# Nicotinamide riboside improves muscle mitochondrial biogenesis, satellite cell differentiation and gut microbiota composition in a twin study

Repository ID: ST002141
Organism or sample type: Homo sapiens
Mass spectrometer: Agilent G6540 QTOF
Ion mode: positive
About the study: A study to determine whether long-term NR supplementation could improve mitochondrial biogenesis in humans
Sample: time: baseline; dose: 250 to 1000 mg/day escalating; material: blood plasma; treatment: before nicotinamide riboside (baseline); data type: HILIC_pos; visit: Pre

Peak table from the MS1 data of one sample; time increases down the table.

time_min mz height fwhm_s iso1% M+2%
6.89 64.016 9.2e2 8 - -
6.89 213.195 5.0e2 7 - -
6.89 420.997 4.6e2 9 - -
6.89 187.071 4.3e2 4 - -
6.89 409.370 4.0e2 24 - -
6.90 485.993 5.4e2 6 - -
6.90 490.948 4.8e2 7 - -
6.90 125.986 4.7e2 8 - -
6.90 437.346 4.4e2 11 - -
6.93 380.335 8.8e2 14 - -
6.93 139.050 5.7e2 12 - -
6.93 428.337 5.2e2 10 - -
6.93 425.370 4.1e2 6 - -
6.93 90.935 4.0e2 12 - -
6.94 316.321 4.9e2 21 - -
6.94 124.039 4.9e2 10 - -
6.94 487.950 3.9e2 3 - -
6.95 336.321 6.9e2 26 - -
6.95 600.468 5.7e2 29 - -
6.95 469.390 4.9e2 6 - -
6.95 181.170 4.9e2 12 - -
6.95 251.187 4.3e2 5 - -
6.95 115.086 4.1e2 8 - -
6.96 311.312 9.2e2 4 - -
6.96 114.055 5.4e2 10 - -
6.96 226.160 5.2e2 4 - -
6.96 145.076 4.2e2 4 - -
6.97 208.135 6.4e2 18 - -
6.97 534.040 5.7e2 5 - -
6.97 195.146 4.9e2 5 - -
6.98 200.041 1.6e3 4 - -
6.98 502.088 1.1e3 6 - -
6.98 524.067 8.6e2 4 - -
6.98 256.000 7.9e2 4 - -
6.98 184.108 5.9e2 4 - -
6.98 266.221 5.0e2 8 - -
6.98 689.110 4.2e2 3 - -
6.98 377.093 3.9e2 2 - -
6.99 373.069 1.3e3 3 - -
6.99 387.047 8.3e2 4 - -
6.99 375.067 6.5e2 3 - -
7.00 157.133 6.2e2 3 - -
7.00 312.363 6.0e2 15 - -
7.00 259.025 4.0e2 5 - -
7.01 365.065 1.0e3 4 - -
7.01 83.061 6.1e2 4 - -
7.01 251.183 5.1e2 5 - -
7.02 501.079 6.3e2 5 - -
7.02 203.062 4.9e2 6 - -
7.02 395.359 4.5e2 5 - -
7.02 239.147 4.0e2 7 - -
7.02 322.284 3.9e2 4 - -
7.03 184.144 4.8e2 12 - -
7.03 256.174 4.1e2 9 - -
7.04 125.986 6.8e2 9 - -
7.04 146.080 5.6e2 10 - -
7.05 109.076 9.3e2 4 - -
7.05 272.232 5.6e2 7 - -
7.05 171.149 4.2e2 10 - -
7.05 257.223 4.0e2 4 - -
7.05 178.122 4.0e2 12 - -
7.06 244.192 1.3e3 5 - -
7.06 126.103 1.1e3 4 - -
7.06 483.408 5.8e2 6 - -
7.06 381.341 3.9e2 20 - -
7.07 663.457 9.7e2 4 - -
7.08 282.279 4.8e2 9 - -
7.08 209.134 4.4e2 4 - -
7.09 104.071 1.3e3 18 - -
7.09 339.154 8.7e2 4 - -
7.09 143.118 7.6e2 16 - -
7.09 124.039 4.2e2 6 - -
7.11 199.129 5.9e2 13 - -
7.11 147.076 4.2e2 6 - -
7.11 333.296 3.9e2 6 - -
7.11 312.324 3.9e2 12 - -
7.11 413.262 3.7e2 4 - -
7.12 435.322 9.8e2 5 - -
7.12 243.288 5.4e2 6 - -
7.12 214.252 4.1e2 9 - -
7.13 419.315 3.8e2 20 - -
7.14 556.440 6.1e2 18 - -
7.14 707.489 4.4e2 11 - -
7.14 644.495 4.2e2 23 - -
7.14 283.176 4.0e2 4 - -
7.15 349.230 1.5e3 2 - -
7.15 116.071 1.4e3 3 - -
7.15 130.098 6.9e2 3 - -
7.15 212.144 6.7e2 5 - -
7.15 428.380 4.3e2 9 - -
7.15 275.044 3.9e2 2 - -
7.16 139.123 9.8e2 19 - -
7.16 521.128 4.3e2 4 - -
7.18 172.958 4.4e2 6 - -
7.19 184.986 9.3e2 9 - -
7.19 437.347 4.0e2 8 - -
7.19 924.014 3.9e2 30 - -
7.21 227.175 6.3e2 16 - -
7.21 527.436 5.6e2 13 - -
7.24 368.998 7.7e2 6 - -
7.24 378.324 6.1e2 9 - -
7.24 413.265 5.3e2 8 - -
7.24 675.676 4.7e2 15 - -
7.25 64.016 1.0e3 16 - -
7.25 223.990 4.6e2 2 - -
7.26 225.130 5.9e2 12 - -
7.26 112.039 5.0e2 18 - -
7.26 439.377 4.6e2 7 - -
7.26 250.178 3.8e2 6 - -
7.27 380.338 7.4e2 18 - -
7.27 213.144 3.9e2 10 - -
7.28 198.158 3.8e2 5 - -
7.29 84.081 1.6e3 3 - -
7.29 129.103 1.4e3 4 - -
7.29 493.123 1.2e3 4 - -
7.29 191.077 6.0e2 2 - -
7.29 142.097 5.9e2 8 - -
7.29 199.129 5.9e2 6 - -
7.29 210.160 5.4e2 12 - -
7.29 272.233 4.1e2 20 - -
7.30 347.138 1.6e3 3 - -
7.30 169.095 6.4e2 4 - -
7.30 439.384 5.8e2 19 - -
7.30 114.055 5.1e2 18 - -
7.30 363.306 4.2e2 6 - -
7.32 225.136 5.8e2 7 - -
7.32 123.055 5.2e2 10 - -
7.32 311.314 4.0e2 12 - -
7.33 364.340 7.9e2 15 - -
7.33 212.141 7.0e2 6 - -
7.33 279.162 6.2e2 6 - -
7.34 111.055 5.8e2 7 - -
7.35 70.065 1.9e3 3 - -
7.35 222.994 7.1e2 2 - -
7.35 282.279 4.8e2 8 - -
7.36 273.253 4.8e2 5 - -
7.37 226.159 8.6e2 24 - -
7.37 312.325 5.0e2 6 - -
7.37 428.384 4.5e2 17 - -
7.40 182.985 1.7e3 14 - -
7.40 336.323 5.4e2 6 - -
7.40 137.071 5.3e2 18 - -
7.41 340.350 5.7e2 13 - -
7.41 145.076 5.5e2 16 - -
7.41 203.063 5.3e2 9 - -
7.41 157.168 3.9e2 4 - -
7.42 64.015 1.3e3 12 - -
7.42 141.958 1.2e3 14 - -
7.42 172.956 8.7e2 6 - -
7.42 90.935 5.3e2 6 - -
7.42 225.130 4.2e2 10 - -
7.43 244.190 1.0e3 9 - -
7.43 239.149 4.6e2 16 - -
7.44 316.321 4.3e2 12 - -
7.44 165.112 4.0e2 20 - -
7.44 538.536 3.8e2 12 - -
7.45 336.321 6.9e2 15 - -
7.45 142.095 5.8e2 4 - -
7.47 276.120 1.9e3 4 - -
7.47 157.171 5.1e2 13 - -
7.47 369.000 4.6e2 7 - -
7.47 294.205 4.4e2 9 - -
7.47 425.367 4.3e2 12 - -
7.47 115.086 4.2e2 3 - -
7.47 453.399 3.8e2 29 - -
7.48 707.490 5.0e2 18 - -
7.48 239.081 4.2e2 13 - -
7.48 124.040 3.8e2 7 - -
7.50 145.985 7.2e2 16 - -
7.50 439.388 4.5e2 5 - -
7.52 308.294 7.1e2 15 - -
7.52 428.337 7.1e2 31 - -
7.53 227.176 7.6e2 9 - -
7.53 214.181 4.2e2 8 - -
7.54 413.266 5.2e2 5 - -
7.55 537.535 8.1e2 34 - -
7.55 199.129 7.7e2 17 - -
7.55 359.005 6.6e2 2 - -
7.55 384.403 4.4e2 13 - -
7.55 266.222 4.2e2 8 - -
7.56 355.012 1.9e3 3 - -
7.56 181.989 5.8e2 7 - -
7.56 140.961 4.3e2 7 - -
7.56 137.069 4.1e2 4 - -
7.57 384.399 4.0e2 8 - -
7.59 289.295 3.8e2 9 - -
7.60 223.989 8.8e2 3 - -
7.60 265.016 6.7e2 4 - -
7.60 212.142 5.8e2 15 - -
7.60 224.991 5.4e2 2 - -
7.60 307.004 4.8e2 5 - -
7.60 131.163 4.5e2 4 - -
7.60 111.091 4.3e2 10 - -
7.60 513.418 3.8e2 16 - -
7.61 350.014 1.5e3 3 - -
7.61 237.231 7.9e2 8 - -
7.61 311.970 7.7e2 2 - -
7.62 239.015 8.5e2 5 - -
7.62 197.992 5.4e2 6 - -
7.62 207.986 4.4e2 7 - -
7.62 308.003 4.0e2 3 - -
7.63 288.290 1.4e3 21 - -
7.63 527.434 5.1e2 10 - -
7.63 111.009 5.1e2 6 - -
7.63 239.151 4.6e2 4 - -
7.64 141.006 4.1e2 8 - -
7.64 358.368 4.0e2 29 - -
7.64 497.427 3.9e2 6 - -
7.65 123.055 5.4e2 17 - -
7.65 584.473 4.5e2 15 - -
7.66 565.564 6.1e2 9 - -
7.67 225.132 8.7e2 7 - -
7.67 181.132 4.8e2 6 - -
7.68 371.000 1.3e3 4 - -
7.68 229.199 5.7e2 3 - -
7.68 364.344 5.0e2 6 - -
7.69 208.133 8.8e2 5 - -
7.69 340.351 3.8e2 7 - -
7.70 372.994 5.7e2 4 - -
7.70 239.148 3.9e2 4 - -
7.72 658.508 4.2e2 10 - -
7.72 225.128 3.9e2 8 - -
7.72 272.231 3.9e2 3 - -
7.73 483.405 4.0e2 7 - -
7.73 242.220 3.8e2 8 - -
7.74 384.400 5.0e2 4 - -
7.74 395.358 4.2e2 9 - -
7.74 279.159 4.2e2 16 - -
7.75 182.985 1.4e3 15 - -
7.75 394.164 1.0e3 13 - -
7.75 114.054 4.1e2 13 - -
7.75 229.196 3.9e2 4 - -
7.75 184.984 3.8e2 11 - -
7.77 199.129 5.3e2 7 - -
7.77 124.040 5.3e2 6 - -
7.77 413.268 5.2e2 5 - -
7.79 322.285 5.5e2 18 - -
7.79 111.056 4.6e2 7 - -
7.80 123.085 1.0e3 3 - -
7.80 346.008 6.1e2 9 - -
7.81 244.191 8.3e2 27 - -
7.81 172.956 3.8e2 13 - -
7.82 237.233 6.0e2 16 - -
7.82 316.320 4.4e2 15 - -
7.83 428.338 7.2e2 7 - -
7.83 243.288 4.6e2 10 - -
7.83 377.327 4.3e2 14 - -
7.84 325.201 4.4e2 19 - -
7.84 115.086 3.9e2 12 - -
7.85 168.122 5.8e2 11 - -
7.85 347.013 4.6e2 5 - -
7.86 103.050 6.0e2 4 - -
7.86 137.070 5.2e2 10 - -
7.86 483.410 4.5e2 7 - -
7.88 436.341 1.6e3 28 - -
7.88 408.368 8.2e2 29 - -
7.88 556.441 7.6e2 26 - -
7.88 614.481 7.0e2 4 - -
7.88 378.321 4.2e2 3 - -
7.89 167.013 7.2e2 8 - -
7.89 708.509 6.7e2 18 51 -
7.89 540.448 6.6e2 19 - -
7.89 145.076 5.6e2 29 - -
7.90 143.117 5.4e2 7 - -
7.90 229.198 5.1e2 13 - -
7.90 185.130 4.9e2 10 - -
7.90 316.321 4.7e2 6 - -
7.90 340.351 4.0e2 12 - -
7.91 241.032 2.1e3 4 - -
7.91 439.384 6.9e2 9 - -
7.91 243.028 5.5e2 2 - -
7.93 527.433 5.2e2 12 - -
7.94 142.939 2.2e3 4 - -
7.94 105.954 1.4e3 10 - -
7.94 262.888 7.0e2 6 - -
7.94 675.676 6.7e2 7 - -
7.94 371.865 6.5e2 3 - -
7.94 483.404 5.4e2 4 - -
7.94 276.964 4.4e2 4 - -
7.94 384.400 4.3e2 23 - -
7.94 491.813 4.2e2 2 - -
7.94 146.080 3.8e2 12 - -
7.95 366.908 1.4e3 3 - -
7.95 382.882 1.1e3 3 - -
7.95 308.916 8.5e2 5 - -
7.95 160.060 7.6e2 2 - -
7.95 350.931 6.8e2 2 - -
7.95 387.838 5.7e2 4 - -
7.95 257.932 4.7e2 4 - -
7.95 147.077 4.2e2 8 - -
7.95 103.050 3.8e2 16 - -
7.96 276.196 8.8e2 16 - -
7.96 226.159 7.8e2 7 - -
7.96 336.323 7.0e2 8 - -
7.96 195.186 6.4e2 12 - -
7.96 676.678 6.1e2 4 - -
7.96 507.786 4.7e2 2 - -
7.96 600.468 4.6e2 23 - -
7.96 279.162 4.1e2 9 - -
7.97 218.974 7.2e2 8 - -
7.97 199.132 5.6e2 7 - -
7.98 272.232 4.6e2 18 - -
7.98 393.289 3.8e2 7 - -
7.99 234.948 7.1e2 9 - -
7.99 483.412 4.8e2 5 - -
7.99 223.217 4.8e2 10 - -
7.99 538.539 3.9e2 13 - -
7.99 313.873 3.8e2 2 - -
8.00 157.135 4.9e2 4 - -
8.00 208.131 4.7e2 5 - -
8.00 202.999 4.3e2 6 - -
8.00 239.149 4.2e2 15 - -
8.00 644.490 3.8e2 10 - -
8.02 664.457 8.2e2 7 - -
8.02 425.367 4.1e2 7 - -
8.02 195.147 3.8e2 6 - -
8.03 124.039 5.6e2 6 - -
8.03 395.356 5.5e2 16 - -
8.03 322.285 4.4e2 8 - -
8.05 226.184 5.4e2 9 - -
8.07 151.035 6.3e2 7 - -
8.07 148.111 5.9e2 12 - -
8.07 308.293 5.0e2 4 - -
8.07 311.313 3.8e2 5 - -
8.07 184.144 3.8e2 7 - -
8.08 380.338 6.9e2 23 - -
8.08 347.017 4.7e2 13 - -
8.09 227.175 7.9e2 13 - -
8.09 378.322 5.2e2 11 - -
8.09 172.957 4.4e2 4 - -
8.11 218.979 1.0e3 4 - -
8.12 382.379 1.0e3 86 - -
8.12 245.916 5.8e2 7 - -
8.13 112.039 6.0e2 24 - -
8.13 212.143 5.8e2 13 - -
8.14 64.016 1.4e3 9 - -
8.14 323.931 1.1e3 13 - -
8.14 483.408 6.5e2 9 - -
8.14 168.120 5.2e2 5 - -
8.14 571.464 3.8e2 7 - -
8.15 344.877 1.9e3 4 - -
8.15 448.834 1.7e3 4 - -
8.15 385.902 1.5e3 4 - -
8.15 84.960 1.5e3 14 - -
8.15 359.904 1.2e3 8 - -
8.15 578.792 9.9e2 3 - -
8.15 516.823 8.0e2 4 - -
8.15 422.834 5.0e2 4 - -
8.15 391.858 4.9e2 4 - -
8.16 318.877 1.8e3 5 - -
8.16 474.833 1.2e3 4 - -
8.16 391.864 5.8e2 6 - -
8.16 412.864 5.7e2 4 - -
8.16 316.322 4.7e2 34 - -
8.17 427.890 7.6e2 5 - -
8.18 386.864 9.8e2 7 - -
8.18 307.914 6.6e2 22 - -
8.18 271.916 5.7e2 10 - -
8.18 111.055 4.4e2 22 - -
8.18 213.195 3.9e2 5 - -
8.18 289.293 3.8e2 18 - -
8.19 350.893 5.2e2 18 - -
8.19 239.080 3.8e2 8 - -
8.20 282.904 1.1e3 15 - -
8.20 413.266 5.0e2 21 - -
8.21 193.142 8.8e2 11 - -
8.21 384.400 6.2e2 9 - -
8.21 208.135 6.1e2 12 - -
8.22 377.325 4.2e2 21 - -
8.23 168.123 7.0e2 17 - -
8.23 195.185 4.7e2 15 - -
8.24 243.287 4.5e2 21 - -
8.25 527.434 5.2e2 6 - -
8.26 193.974 1.0e3 19 - -
8.26 211.002 5.2e2 38 - -
8.27 218.979 9.1e2 9 - -
8.27 369.384 4.3e2 15 - -
8.27 298.881 4.0e2 9 - -
8.29 308.294 4.3e2 6 - -
8.30 199.131 6.6e2 15 - -
8.30 571.462 4.5e2 12 - -
8.30 428.335 4.5e2 6 - -
8.30 239.148 4.3e2 11 - -
8.32 218.983 1.0e3 6 - -
8.32 136.930 5.9e2 15 - -
8.32 226.178 5.3e2 6 - -
8.33 177.956 9.1e2 12 - -
8.33 600.465 4.8e2 12 - -
8.34 428.340 4.1e2 5 - -
8.35 496.420 8.6e2 24 - -
8.35 261.961 4.5e2 10 - -
8.36 235.001 1.6e3 15 - -
8.36 174.124 4.6e2 7 - -
8.37 336.320 5.5e2 4 - -
8.37 225.133 4.6e2 7 - -
8.37 166.122 4.6e2 13 - -
8.37 322.285 4.6e2 5 - -
8.38 227.174 6.6e2 15 - -
8.38 226.159 6.1e2 17 - -
8.38 168.018 4.8e2 8 - -
